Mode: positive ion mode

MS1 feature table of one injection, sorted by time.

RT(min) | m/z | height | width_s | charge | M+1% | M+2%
5.45 | 117.936 | 8.1e0 | 4 | - | - | -
5.46 | 154.994 | 1.6e1 | 5 | - | - | -
5.46 | 143.966 | 1.1e1 | 4 | - | - | -
5.47 | 169.973 | 1.9e1 | 5 | - | - | -
5.47 | 112.956 | 1.5e1 | 4 | - | - | -
5.47 | 110.021 | 1.4e1 | 5 | - | - | -
5.48 | 186.959 | 4.5e1 | 12 | - | - | -
5.50 | 139.989 | 1.2e1 | 5 | - | - | -
5.51 | 509.136 | 1.6e1 | 4 | - | - | -
5.52 | 834.234 | 9.1e0 | 4 | - | - | -
5.53 | 141.959 | 4.8e1 | 8 | - | - | -
5.53 | 515.156 | 3.7e1 | 4 | - | - | -
5.53 | 772.209 | 1.3e1 | 5 | - | - | -
5.53 | 145.927 | 8.1e0 | 4 | - | - | -
5.55 | 720.219 | 5.2e1 | 4 | - | - | -
5.55 | 754.244 | 1.5e1 | 5 | - | - | -
5.56 | 715.193 | 1.6e1 | 5 | - | - | -
5.57 | 143.962 | 7.1e0 | 5 | - | - | -
5.58 | 433.226 | 1.8e1 | 3 | - | - | -
5.58 | 112.958 | 9.2e0 | 4 | - | - | -
5.60 | 111.984 | 2.4e1 | 16 | - | - | -
5.60 | 145.931 | 1.7e1 | 4 | - | - | -
5.61 | 159.960 | 1.0e1 | 4 | - | - | -
5.61 | 149.948 | 8.1e0 | 4 | - | - | -
5.63 | 186.956 | 4.7e1 | 13 | - | - | -
5.67 | 141.962 | 4.2e1 | 8 | - | - | -
5.67 | 111.517 | 8.1e0 | 4 | - | - | -
5.67 | 429.118 | 1.0e1 | 4 | - | - | -
5.69 | 236.939 | 9.1e0 | 4 | - | - | -
5.70 | 110.017 | 2.1e1 | 12 | - | - | -
5.70 | 154.989 | 1.9e1 | 3 | - | - | -
5.70 | 149.955 | 8.1e0 | 7 | - | - | -
5.70 | 494.125 | 6.3e0 | 4 | - | - | -
5.71 | 567.173 | 2.4e1 | 4 | - | - | -
5.72 | 515.247 | 3.2e1 | 4 | - | - | -
5.72 | 115.967 | 2.4e1 | 10 | - | - | -
5.72 | 159.963 | 1.6e1 | 4 | - | - | -
5.72 | 143.040 | 8.1e0 | 6 | - | - | -
5.72 | 117.953 | 7.1e0 | 7 | - | - | -
5.75 | 579.120 | 1.6e1 | 3 | - | - | -
5.77 | 186.959 | 4.9e1 | 17 | - | - | -
5.77 | 145.927 | 1.3e1 | 8 | - | - | -
5.78 | 130.010 | 1.4e1 | 5 | - | - | -
5.78 | 112.956 | 1.1e1 | 3 | - | - | -
5.78 | 111.521 | 9.4e0 | 4 | - | - | -
5.78 | 285.173 | 1.4e1 | 5 | - | - | -
5.78 | 236.936 | 9.1e0 | 5 | - | - | -
5.78 | 129.953 | 7.1e0 | 5 | - | - | -
5.78 | 142.965 | 6.1e0 | 4 | - | - | -
5.80 | 100.510 | 1.8e1 | 15 | - | - | -
5.80 | 666.207 | 1.6e1 | 3 | - | - | -
5.80 | 143.039 | 9.1e0 | 6 | - | - | -
5.81 | 115.963 | 1.6e1 | 7 | - | - | -
5.81 | 667.198 | 8.1e0 | 3 | - | - | -
5.83 | 580.139 | 1.4e1 | 3 | - | - | -
5.83 | 579.125 | 3.5e1 | 4 | - | - | -
5.83 | 1428.829 | 6.1e0 | 5 | - | - | -
5.84 | 112.959 | 1.4e1 | 5 | - | - | -
5.84 | 143.956 | 1.4e1 | 5 | - | - | -
5.84 | 925.007 | 1.3e1 | 5 | - | - | -
5.86 | 117.961 | 1.1e1 | 3 | - | - | -
5.87 | 141.958 | 4.7e1 | 6 | - | - | -
5.89 | 982.928 | 2.7e1 | 5 | - | - | -
5.90 | 130.007 | 1.5e1 | 4 | - | - | -
5.92 | 110.017 | 2.4e1 | 7 | - | - | -
5.92 | 115.966 | 1.8e1 | 11 | - | - | -
5.93 | 186.961 | 3.8e1 | 3 | - | - | -
5.93 | 236.944 | 1.1e1 | 6 | - | - | -
5.94 | 329.978 | 2.1e1 | 3 | - | - | -
5.94 | 121.029 | 1.6e1 | 4 | - | - | -
5.94 | 358.145 | 3.4e1 | 3 | - | - | -
5.94 | 158.003 | 2.9e1 | 16 | - | - | -
5.94 | 659.177 | 9.1e0 | 4 | - | - | -
5.95 | 159.967 | 1.3e1 | 3 | - | - | -
5.97 | 1429.446 | 8.1e0 | 5 | - | - | -
6.00 | 186.959 | 5.2e1 | 9 | - | - | -
6.00 | 139.993 | 1.3e1 | 5 | - | - | -
6.00 | 1491.011 | 7.1e0 | 6 | - | - | -
6.01 | 745.203 | 2.1e1 | 3 | - | - | -
6.01 | 139.987 | 1.6e1 | 11 | - | - | -
6.03 | 115.968 | 1.9e1 | 12 | - | - | -
6.04 | 169.981 | 2.0e1 | 8 | - | - | -
6.04 | 145.926 | 1.3e1 | 8 | - | - | -
6.04 | 111.519 | 8.1e0 | 5 | - | - | -
6.05 | 102.013 | 1.3e1 | 7 | - | - | -
6.05 | 149.950 | 7.1e0 | 4 | - | - | -
6.05 | 141.962 | 3.9e1 | 9 | - | - | -
6.05 | 115.964 | 1.7e1 | 5 | - | - | -
6.05 | 114.972 | 1.4e1 | 12 | - | - | -
6.06 | 141.956 | 3.6e1 | 7 | - | - | -
6.06 | 353.088 | 1.1e1 | 4 | - | - | -
6.07 | 1291.397 | 6.1e0 | 4 | - | - | -
6.08 | 775.209 | 3.9e1 | 5 | - | - | -
6.08 | 303.878 | 8.1e0 | 3 | - | - | -
6.08 | 143.049 | 7.1e0 | 3 | - | - | -
6.09 | 110.019 | 2.2e1 | 17 | - | - | -
6.09 | 258.882 | 1.1e1 | 6 | - | - | -
6.10 | 139.990 | 1.2e1 | 6 | - | - | -
6.10 | 142.958 | 7.6e0 | 7 | - | - | -
6.10 | 165.988 | 6.1e0 | 5 | - | - | -
6.10 | 828.287 | 6.1e0 | 5 | - | - | -
6.13 | 112.015 | 3.3e1 | 6 | - | - | -
6.17 | 171.995 | 1.7e1 | 6 | - | - | -
6.19 | 111.519 | 7.7e0 | 6 | - | - | -
6.20 | 186.960 | 5.1e1 | 5 | - | - | -
6.20 | 117.960 | 8.1e0 | 6 | - | - | -
6.21 | 117.933 | 7.1e0 | 3 | - | - | -
6.21 | 236.926 | 6.1e0 | 4 | - | - | -
6.22 | 130.007 | 1.7e1 | 6 | - | - | -
6.22 | 149.952 | 8.8e0 | 6 | - | - | -
6.22 | 823.333 | 3.6e1 | 4 | - | - | -
6.22 | 169.981 | 1.7e1 | 5 | - | - | -
6.22 | 102.013 | 1.5e1 | 18 | - | - | -
6.23 | 659.175 | 9.6e0 | 5 | - | - | -
6.23 | 112.517 | 6.1e0 | 6 | - | - | -
6.24 | 662.294 | 6.1e0 | 3 | - | - | -
6.26 | 145.930 | 1.1e1 | 5 | - | - | -
6.26 | 142.962 | 8.1e0 | 6 | - | - | -
6.27 | 171.991 | 1.6e1 | 6 | - | - | -
6.27 | 241.886 | 9.8e0 | 5 | - | - | -
6.28 | 316.159 | 1.8e1 | 4 | - | - | -
6.28 | 255.025 | 1.2e1 | 4 | - | - | -
6.28 | 143.957 | 7.8e0 | 5 | - | - | -
6.30 | 111.982 | 2.7e1 | 3 | - | - | -
6.30 | 140.994 | 1.4e1 | 5 | - | - | -
6.31 | 689.205 | 4.2e1 | 5 | - | - | -
6.32 | 112.016 | 3.7e1 | 20 | - | - | -
6.32 | 179.146 | 2.4e1 | 5 | - | - | -
6.32 | 481.312 | 1.7e1 | 3 | - | - | -
6.33 | 110.023 | 1.9e1 | 4 | - | - | -
6.33 | 130.008 | 1.5e1 | 5 | - | - | -
6.34 | 199.985 | 1.0e1 | 4 | - | - | -
6.35 | 110.017 | 2.2e1 | 16 | - | - | -
6.37 | 171.995 | 1.9e1 | 5 | - | - | -
6.37 | 159.969 | 1.3e1 | 6 | - | - | -
6.37 | 112.520 | 9.1e0 | 7 | - | - | -
6.38 | 475.120 | 1.2e1 | 3 | - | - | -
6.38 | 114.965 | 1.4e1 | 9 | - | - | -
6.38 | 275.895 | 7.1e0 | 6 | - | - | -
6.42 | 169.979 | 1.6e1 | 5 | - | - | -
6.42 | 149.949 | 7.1e0 | 4 | - | - | -
6.45 | 171.998 | 1.2e1 | 4 | - | - | -
6.47 | 166.082 | 6.1e0 | 5 | - | - | -
6.48 | 419.094 | 3.0e1 | 4 | - | - | -
6.49 | 405.121 | 2.4e1 | 3 | - | - | -
6.49 | 182.973 | 1.7e1 | 5 | - | - | -
6.49 | 241.876 | 1.1e1 | 5 | - | - | -
6.52 | 158.002 | 3.3e1 | 22 | - | - | -
6.53 | 156.965 | 1.2e1 | 3 | - | - | -
6.54 | 114.972 | 1.4e1 | 6 | - | - | -
6.54 | 111.981 | 2.3e1 | 6 | - | - | -
6.54 | 100.507 | 1.6e1 | 20 | - | - | -
6.54 | 176.973 | 6.1e0 | 5 | - | - | -
6.55 | 115.964 | 2.0e1 | 11 | - | - | -
6.56 | 169.981 | 1.7e1 | 5 | - | - | -
6.58 | 236.953 | 8.1e0 | 4 | - | - | -
6.60 | 111.523 | 1.0e1 | 3 | - | - | -
6.60 | 158.000 | 2.3e1 | 3 | - | - | -
6.60 | 182.971 | 1.4e1 | 4 | - | - | -
6.62 | 154.992 | 1.8e1 | 3 | - | - | -
6.63 | 102.011 | 1.5e1 | 7 | - | - | -
6.65 | 141.961 | 5.2e1 | 12 | - | - | -
6.66 | 115.967 | 2.1e1 | 13 | - | - | -
6.68 | 110.020 | 2.3e1 | 7 | - | - | -
6.68 | 145.932 | 1.5e1 | 9 | - | - | -
6.71 | 158.004 | 3.3e1 | 9 | - | - | -
6.71 | 126.956 | 9.0e0 | 5 | - | - | -
6.73 | 110.017 | 2.4e1 | 14 | - | - | -
6.73 | 112.956 | 2.3e1 | 10 | - | - | -
6.73 | 159.968 | 1.5e1 | 4 | - | - | -
6.74 | 156.963 | 1.2e1 | 3 | - | - | -
6.76 | 143.040 | 1.1e1 | 7 | - | - | -
6.76 | 149.960 | 7.0e0 | 5 | - | - | -
6.76 | 117.937 | 8.1e0 | 4 | - | - | -
6.78 | 169.977 | 1.8e1 | 3 | - | - | -
6.78 | 184.987 | 1.1e1 | 5 | - | - | -
6.80 | 114.972 | 1.4e1 | 10 | - | - | -
6.80 | 112.518 | 7.0e0 | 3 | - | - | -
6.82 | 176.980 | 6.1e0 | 4 | - | - | -
6.84 | 241.879 | 1.5e1 | 5 | - | - | -
6.85 | 102.012 | 1.2e1 | 11 | - | - | -
6.86 | 143.036 | 8.1e0 | 4 | - | - | -
6.87 | 158.001 | 2.8e1 | 13 | - | - | -
6.87 | 100.507 | 1.8e1 | 14 | - | - | -
6.87 | 159.969 | 1.8e1 | 7 | - | - | -
6.89 | 184.985 | 1.5e1 | 3 | - | - | -
6.89 | 165.984 | 8.2e0 | 5 | - | - | -
6.90 | 139.988 | 1.4e1 | 4 | - | - | -
6.91 | 111.985 | 2.5e1 | 4 | - | - | -
6.91 | 169.974 | 1.6e1 | 4 | - | - | -
6.92 | 143.962 | 1.3e1 | 4 | - | - | -
6.93 | 114.968 | 1.5e1 | 4 | - | - | -
6.93 | 171.996 | 1.4e1 | 6 | - | - | -
6.94 | 275.886 | 6.1e0 | 4 | - | - | -
6.97 | 115.967 | 1.6e1 | 4 | - | - | -
6.97 | 143.958 | 1.6e1 | 4 | - | - | -
6.98 | 139.982 | 1.6e1 | 3 | - | - | -
6.98 | 140.991 | 8.1e0 | 6 | - | - | -
6.98 | 110.519 | 6.1e0 | 3 | - | - | -
6.99 | 149.953 | 9.1e0 | 4 | - | - | -
7.00 | 558.166 | 1.1e1 | 4 | - | - | -
7.01 | 112.963 | 2.1e1 | 7 | - | - | -
7.01 | 130.008 | 1.6e1 | 4 | - | - | -
7.02 | 102.018 | 1.5e1 | 5 | - | - | -
7.04 | 115.965 | 1.8e1 | 15 | - | - | -
7.04 | 112.512 | 6.1e0 | 4 | - | - | -
7.05 | 114.975 | 1.6e1 | 3 | - | - | -
7.07 | 497.147 | 4.6e1 | 4 | - | - | -
7.07 | 171.994 | 1.8e1 | 4 | - | - | -
7.08 | 159.968 | 1.5e1 | 7 | - | - | -
7.08 | 111.518 | 1.4e1 | 3 | - | - | -
7.08 | 156.971 | 1.3e1 | 4 | - | - | -
7.08 | 131.962 | 6.1e0 | 4 | - | - | -
7.09 | 158.003 | 3.1e1 | 18 | - | - | -
7.10 | 102.012 | 1.3e1 | 7 | - | - | -
7.10 | 147.968 | 7.1e0 | 4 | - | - | -
7.11 | 145.932 | 1.9e1 | 7 | - | - | -
7.12 | 139.985 | 1.4e1 | 4 | - | - | -
7.12 | 149.951 | 7.8e0 | 5 | - | - | -
7.12 | 139.026 | 6.1e0 | 4 | - | - | -
7.13 | 112.962 | 1.4e1 | 5 | - | - | -
7.14 | 107.086 | 9.1e0 | 4 | - | - | -
7.14 | 325.087 | 8.1e0 | 4 | - | - | -
7.15 | 679.431 | 2.4e1 | 2 | - | - | -
7.15 | 311.220 | 1.4e1 | 3 | - | - | -
7.16 | 257.189 | 3.8e1 | 5 | - | - | -
7.16 | 594.291 | 1.5e1 | 4 | - | - | -
7.16 | 113.021 | 7.1e0 | 4 | - | - | -
7.17 | 352.224 | 4.6e1 | 5 | - | - | -
7.17 | 709.356 | 1.2e1 | 4 | - | - | -
7.17 | 117.932 | 7.2e0 | 4 | - | - | -
7.18 | 374.291 | 3.5e1 | 5 | - | - | -
7.18 | 213.149 | 3.2e1 | 6 | - | - | -
7.18 | 135.120 | 1.7e1 | 4 | - | - | -
7.19 | 267.066 | 4.3e1 | 5 | - | - | -
7.19 | 159.118 | 3.1e1 | 4 | - | - | -
7.19 | 708.370 | 2.7e1 | 3 | - | - | -
7.19 | 133.103 | 2.0e1 | 2 | - | - | -
7.19 | 167.144 | 1.8e1 | 5 | - | - | -
7.19 | 382.141 | 1.7e1 | 4 | - | - | -
7.19 | 386.153 | 1.3e1 | 5 | - | - | -
7.19 | 362.127 | 1.3e1 | 5 | - | - | -
7.20 | 387.153 | 3.3e1 | 6 | - | - | -
7.20 | 177.128 | 3.1e1 | 6 | - | - | -
7.20 | 505.336 | 1.9e1 | 5 | - | - | -
7.20 | 692.356 | 1.1e1 | 5 | - | - | -
7.20 | 145.928 | 1.7e1 | 5 | - | - | -
7.22 | 100.506 | 1.1e1 | 6 | - | - | -
7.23 | 171.992 | 1.6e1 | 11 | - | - | -
7.23 | 149.955 | 6.1e0 | 11 | - | - | -
7.24 | 126.962 | 1.1e1 | 5 | - | - | -
7.26 | 497.141 | 4.6e1 | 3 | - | - | -
7.26 | 112.956 | 2.3e1 | 5 | - | - | -
7.26 | 241.883 | 1.7e1 | 7 | - | - | -
7.29 | 142.953 | 6.1e0 | 5 | - | - | -
7.31 | 130.009 | 1.5e1 | 6 | - | - | -
7.31 | 117.962 | 1.3e1 | 5 | - | - | -
7.31 | 117.936 | 1.0e1 | 14 | - | - | -
7.31 | 187.958 | 7.1e0 | 10 | - | - | -
7.31 | 101.506 | 7.1e0 | 4 | - | - | -
7.33 | 110.018 | 2.4e1 | 29 | - | - | -
7.33 | 169.977 | 1.5e1 | 5 | - | - | -
7.33 | 102.013 | 1.0e1 | 5 | - | - | -
7.34 | 111.520 | 9.4e0 | 2 | - | - | -
7.34 | 126.959 | 8.5e0 | 5 | - | - | -
7.35 | 100.508 | 1.9e1 | 9 | - | - | -
7.36 | 114.970 | 1.4e1 | 4 | - | - | -
7.37 | 158.009 | 2.8e1 | 5 | - | - | -
7.37 | 115.968 | 1.6e1 | 5 | - | - | -
7.37 | 303.883 | 8.1e0 | 3 | - | - | -
7.37 | 111.986 | 2.9e1 | 9 | - | - | -
7.39 | 112.519 | 1.2e1 | 4 | - | - | -
7.40 | 139.987 | 2.1e1 | 7 | - | - | -
7.40 | 130.009 | 1.5e1 | 5 | - | - | -
7.41 | 184.988 | 1.5e1 | 5 | - | - | -
7.42 | 156.962 | 1.0e1 | 7 | - | - | -
7.42 | 126.952 | 8.1e0 | 5 | - | - | -
7.42 | 169.977 | 1.9e1 | 6 | - | - | -
7.42 | 176.969 | 6.1e0 | 4 | - | - | -
7.43 | 143.959 | 1.3e1 | 5 | - | - | -
7.43 | 113.017 | 6.1e0 | 4 | - | - | -
7.46 | 158.004 | 2.8e1 | 18 | - | - | -
7.46 | 184.983 | 1.1e1 | 5 | - | - | -
7.47 | 303.886 | 6.3e0 | 5 | - | - | -
7.48 | 100.511 | 2.1e1 | 3 | - | - | -
7.48 | 111.983 | 2.9e1 | 8 | - | - | -
7.48 | 145.934 | 1.5e1 | 3 | - | - | -
7.50 | 115.964 | 2.4e1 | 5 | - | - | -
7.50 | 171.995 | 2.2e1 | 5 | - | - | -
7.50 | 114.971 | 1.3e1 | 5 | - | - | -
7.50 | 130.005 | 1.2e1 | 4 | - | - | -
7.50 | 126.964 | 6.2e0 | 5 | - | - | -
7.50 | 112.519 | 6.1e0 | 8 | - | - | -
7.51 | 100.508 | 1.8e1 | 16 | - | - | -
7.51 | 112.979 | 6.1e0 | 5 | - | - | -
7.52 | 169.981 | 1.5e1 | 4 | - | - | -
7.53 | 147.118 | 5.1e1 | 4 | - | - | -
7.53 | 154.991 | 1.6e1 | 5 | - | - | -
7.53 | 143.038 | 1.0e1 | 4 | - | - | -
7.53 | 143.960 | 9.1e0 | 7 | - | - | -
7.54 | 323.085 | 4.8e1 | 4 | - | - | -
7.54 | 112.956 | 2.0e1 | 3 | - | - | -
7.55 | 238.059 | 2.5e1 | 4 | - | - | -
7.56 | 147.115 | 4.4e1 | 7 | 1 | 20 | -
7.56 | 283.072 | 3.5e1 | 3 | - | - | -
7.56 | 211.131 | 2.8e1 | 6 | - | - | -
7.56 | 135.115 | 1.8e1 | 3 | - | - | -
7.56 | 139.986 | 1.3e1 | 4 | - | - | -
7.57 | 179.139 | 1.5e1 | 4 | - | - | -
7.57 | 107.085 | 1.2e1 | 5 | - | - | -
7.58 | 278.219 | 4.0e1 | 4 | - | - | -
7.58 | 171.992 | 1.5e1 | 4 | - | - | -
7.58 | 1097.509 | 1.1e1 | 3 | - | - | -
7.58 | 376.309 | 2.9e1 | 5 | - | - | -
7.58 | 123.116 | 8.1e0 | 10 | - | - | -
7.58 | 117.936 | 7.2e0 | 6 | - | - | -
7.59 | 267.067 | 3.6e1 | 6 | - | - | -
7.59 | 253.076 | 1.4e1 | 3 | - | - | -
7.59 | 107.087 | 8.1e0 | 7 | - | - | -
7.60 | 115.967 | 1.7e1 | 15 | - | - | -
7.60 | 151.106 | 1.1e1 | 5 | - | - | -
7.61 | 596.284 | 1.1e1 | 6 | - | - | -
7.61 | 159.961 | 1.0e1 | 7 | - | - | -
7.61 | 467.279 | 7.1e0 | 5 | - | - | -
7.62 | 508.370 | 1.8e1 | 3 | - | - | -
7.63 | 213.151 | 5.1e1 | 4 | - | - | -
7.63 | 719.427 | 4.6e1 | 5 | - | - | -
7.63 | 685.441 | 4.5e1 | 3 | - | - | -
7.63 | 278.223 | 4.4e1 | 4 | - | - | -
7.63 | 159.118 | 4.1e1 | 4 | - | - | -
7.63 | 507.360 | 3.4e1 | 6 | - | - | -
7.63 | 348.271 | 3.0e1 | 3 | - | - | -
7.63 | 167.144 | 2.2e1 | 5 | - | - | -
7.63 | 384.165 | 1.9e1 | 2 | - | - | -
7.63 | 713.399 | 1.8e1 | 5 | - | - | -
7.63 | 683.457 | 1.8e1 | 7 | - | - | -
7.63 | 145.930 | 1.7e1 | 4 | - | - | -
7.63 | 696.373 | 1.5e1 | 3 | - | - | -
7.63 | 365.183 | 1.2e1 | 3 | - | - | -
7.63 | 427.180 | 7.9e0 | 6 | - | - | -
7.63 | 175.069 | 7.1e0 | 3 | - | - | -
7.63 | 241.199 | 7.1e0 | 4 | - | - | -
7.64 | 139.984 | 1.5e1 | 2 | - | - | -
7.64 | 156.963 | 9.1e0 | 5 | - | - | -
7.64 | 184.976 | 7.6e0 | 4 | - | - | -
7.65 | 147.112 | 1.4e1 | 3 | - | - | -
7.66 | 598.316 | 3.7e1 | 5 | - | - | -
7.66 | 496.204 | 2.0e1 | 3 | - | - | -
7.66 | 143.967 | 8.9e0 | 7 | - | - | -
7.66 | 149.956 | 7.1e0 | 4 | - | - | -
7.67 | 323.074 | 1.4e1 | 5 | - | - | -
7.68 | 128.956 | 5.2e1 | 5 | - | - | -
7.69 | 280.100 | 1.9e1 | 3 | - | - | -
7.69 | 752.302 | 8.1e0 | 3 | - | - | -
7.70 | 267.116 | 2.7e1 | 4 | - | - | -
7.70 | 239.068 | 2.6e1 | 4 | - | - | -
7.70 | 154.994 | 1.7e1 | 6 | - | - | -
7.70 | 167.139 | 8.4e0 | 7 | - | - | -
7.71 | 117.965 | 9.0e0 | 3 | - | - | -
7.72 | 198.162 | 1.6e1 | 5 | - | - | -
7.72 | 112.517 | 1.0e1 | 7 | - | - | -
7.73 | 485.238 | 3.9e1 | 3 | - | - | -
7.73 | 237.148 | 2.6e1 | 4 | - | - | -
7.73 | 119.087 | 2.6e1 | 7 | - | - | -
7.73 | 133.105 | 2.1e1 | 5 | - | - | -
7.73 | 123.080 | 1.4e1 | 3 | - | - | -
7.74 | 180.148 | 4.9e1 | 7 | - | - | -
7.74 | 453.267 | 3.7e1 | 4 | - | - | -
7.74 | 137.131 | 3.5e1 | 3 | - | - | -
7.74 | 105.070 | 1.6e1 | 6 | - | - | -
7.74 | 100.007 | 6.4e0 | 4 | - | - | -
7.75 | 139.986 | 1.9e1 | 6 | - | - | -
7.76 | 149.959 | 7.9e0 | 4 | - | - | -
7.77 | 199.987 | 8.1e0 | 3 | - | - | -
7.78 | 111.519 | 1.6e1 | 8 | - | - | -
7.79 | 159.966 | 1.5e1 | 12 | - | - | -
7.79 | 176.979 | 7.1e0 | 3 | - | - | -
7.80 | 158.008 | 3.2e1 | 4 | - | - | -
7.80 | 130.006 | 1.4e1 | 5 | - | - | -
7.80 | 153.990 | 8.9e0 | 6 | - | - | -
7.80 | 114.970 | 1.0e1 | 6 | - | - | -
7.81 | 143.043 | 1.0e1 | 3 | - | - | -
7.82 | 115.963 | 2.1e1 | 12 | - | - | -
7.82 | 112.960 | 1.3e1 | 8 | - | - | -
7.82 | 113.019 | 9.1e0 | 5 | - | - | -
7.84 | 116.977 | 7.6e0 | 5 | - | - | -
7.84 | 165.983 | 7.1e0 | 4 | - | - | -
7.85 | 158.003 | 2.9e1 | 13 | - | - | -
7.85 | 213.890 | 7.5e0 | 3 | - | - | -
7.85 | 100.011 | 7.1e0 | 7 | - | - | -
7.85 | 449.261 | 7.1e0 | 3 | - | - | -
7.86 | 110.018 | 3.3e1 | 8 | - | - | -
7.86 | 112.523 | 7.1e0 | 5 | - | - | -
7.86 | 171.993 | 2.0e1 | 8 | - | - | -
7.87 | 169.983 | 2.0e1 | 6 | - | - | -
7.87 | 112.954 | 1.0e1 | 4 | - | - | -
7.88 | 114.973 | 1.4e1 | 5 | - | - | -
7.88 | 126.954 | 7.5e0 | 4 | - | - | -
7.89 | 153.981 | 9.9e0 | 4 | - | - | -
7.91 | 258.885 | 1.3e1 | 4 | - | - | -
